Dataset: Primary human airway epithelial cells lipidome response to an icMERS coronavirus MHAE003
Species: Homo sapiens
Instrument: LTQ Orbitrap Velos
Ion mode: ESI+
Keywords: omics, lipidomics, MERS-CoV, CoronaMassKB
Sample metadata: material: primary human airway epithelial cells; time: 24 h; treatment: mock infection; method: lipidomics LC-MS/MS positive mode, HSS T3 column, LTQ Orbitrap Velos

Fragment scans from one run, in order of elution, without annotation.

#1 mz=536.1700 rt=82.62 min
strong (>30%): 299.0616 476.8699 415.0363 281.0510 149.0448 417.8569
medium (5-30%): 359.0283 167.0553 320.9193 344.9759

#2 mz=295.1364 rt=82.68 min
strong (>30%): 220.2277 197.0284 239.1882 179.1255 237.2796 253.2556 221.2765 207.1669
medium (5-30%): 254.0018 117.0233

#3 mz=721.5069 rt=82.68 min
strong (>30%): 184.0731
medium (5-30%): 185.0771 721.5010
weak (<5%): 702.7843 380.4249 623.6180 378.0714 558.9456 663.9474 202.7893

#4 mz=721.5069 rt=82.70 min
strong (>30%): 704.1025 703.1823 595.6302 184.2233 661.8683 636.5591 704.9757 677.7948 661.0057 678.9049

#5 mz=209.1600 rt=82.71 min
strong (>30%): 191.1700 149.1360 167.0044
medium (5-30%): 150.1319
weak (<5%): 153.0879 109.1171 181.1881 127.0935

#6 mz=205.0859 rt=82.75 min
strong (>30%): 149.1833
medium (5-30%): 188.2019 177.1778 164.0230 145.1917 147.1002 120.8408
weak (<5%): 189.0351

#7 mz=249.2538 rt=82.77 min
strong (>30%): 132.1479 118.2142
medium (5-30%): 132.7877 231.2998
weak (<5%): 192.3920

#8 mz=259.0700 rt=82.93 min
strong (>30%): 198.2334 225.2570 173.1805
medium (5-30%): 223.7466 237.8648 243.1919 129.1346 144.1445 185.9454 147.1516

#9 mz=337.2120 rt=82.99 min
strong (>30%): 277.3444
medium (5-30%): 263.1174 273.2932 238.2892 275.2773 309.3108 280.1710 223.2147 221.8637 253.3038

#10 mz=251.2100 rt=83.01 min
strong (>30%): 154.2032 233.2422
medium (5-30%): 234.2617 179.2065 180.2335 193.2445 139.1341
weak (<5%): 205.2245 215.2433 140.1856

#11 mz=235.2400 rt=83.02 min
strong (>30%): 193.1927
medium (5-30%): 136.1405 165.2112 218.2785 176.1615 163.1645 115.1528 139.0198 108.0840
weak (<5%): 151.0681

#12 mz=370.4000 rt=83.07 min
strong (>30%): 353.3672 329.2243
medium (5-30%): 285.3180 311.2826 312.3216 328.3937 335.6845 337.9571 313.1539 193.2191

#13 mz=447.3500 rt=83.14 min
strong (>30%): 289.1796 141.1499 431.3259
medium (5-30%): 430.5157 387.3240 289.8364 389.4055 149.1478
weak (<5%): 141.8774 275.2431

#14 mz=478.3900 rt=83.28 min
strong (>30%): 461.5647 459.7394 418.2763 420.4104 393.4239 419.1793
medium (5-30%): 462.5008 442.4946 357.4069 397.3546

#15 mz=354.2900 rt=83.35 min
strong (>30%): 103.1277 175.1391 337.4093
weak (<5%): 175.9952 294.3417

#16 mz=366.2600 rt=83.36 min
strong (>30%): 154.1197
medium (5-30%): 268.2996 95.0852 284.2950 348.3122 151.8858 348.1521 273.9185 126.8762 134.9659

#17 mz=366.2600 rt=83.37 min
strong (>30%): 348.3896 349.3246 306.2704
medium (5-30%): 308.3193 154.1998 330.3958 331.3853 323.3238 284.2127 254.2963

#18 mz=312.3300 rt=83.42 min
strong (>30%): 294.3343 227.0175 253.2388
medium (5-30%): 269.2991 295.3377 228.2456 166.1914 233.8634 250.7151 230.1782

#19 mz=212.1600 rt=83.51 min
strong (>30%): 154.1555 155.2021 153.1803 194.2153 139.1482 126.1294 114.1346
medium (5-30%): 168.1765 136.1545 141.1214

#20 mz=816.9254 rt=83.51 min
strong (>30%): 816.9257
medium (5-30%): 184.0732
weak (<5%): 185.0766

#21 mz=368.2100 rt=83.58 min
strong (>30%): 132.1775
medium (5-30%): 350.2996 351.3781

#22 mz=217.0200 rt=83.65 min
strong (>30%): 157.1875 199.2187 158.1242 155.1545 176.1234 200.1362
medium (5-30%): 159.1492 134.9327 161.1447 181.1497

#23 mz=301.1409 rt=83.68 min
strong (>30%): 283.1115
medium (5-30%): 245.2531 241.2380 284.2067 251.2910 171.1100 244.2048 242.1920 216.1546 179.1701

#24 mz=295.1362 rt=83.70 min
strong (>30%): 239.1209 253.2775 141.1643 252.3026 279.3240 254.0300 141.9091
medium (5-30%): 210.0061 293.2611

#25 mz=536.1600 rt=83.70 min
strong (>30%): 299.0616 476.8698 415.0363 281.0510 149.0448
medium (5-30%): 417.8568 167.0554 359.0281 344.9760 320.9193

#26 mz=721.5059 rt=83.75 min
strong (>30%): 184.0731
medium (5-30%): 185.0770
weak (<5%): 343.0499 595.3364 106.9190 285.3006 717.2433 620.0661 98.9193 131.1544

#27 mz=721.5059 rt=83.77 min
strong (>30%): 703.9927 184.1380 661.6189 595.6462 704.9340 597.8003 637.3363 636.1978 702.9282
medium (5-30%): 663.4370

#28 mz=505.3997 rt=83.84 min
strong (>30%): 487.5057 447.3833 497.2200
medium (5-30%): 488.5284 420.2521 461.5325 448.3180 446.4572 463.5469 444.8954

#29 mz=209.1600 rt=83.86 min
strong (>30%): 191.1375 149.1540 167.1178
medium (5-30%): 152.1968 151.1582 192.1292
weak (<5%): 111.0745 113.1488 165.1729 168.2192

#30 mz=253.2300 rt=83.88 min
strong (>30%): 211.1984 182.1403 155.1129 156.1909 197.0004 207.2644 212.0320 169.1948
medium (5-30%): 151.1085 221.8210
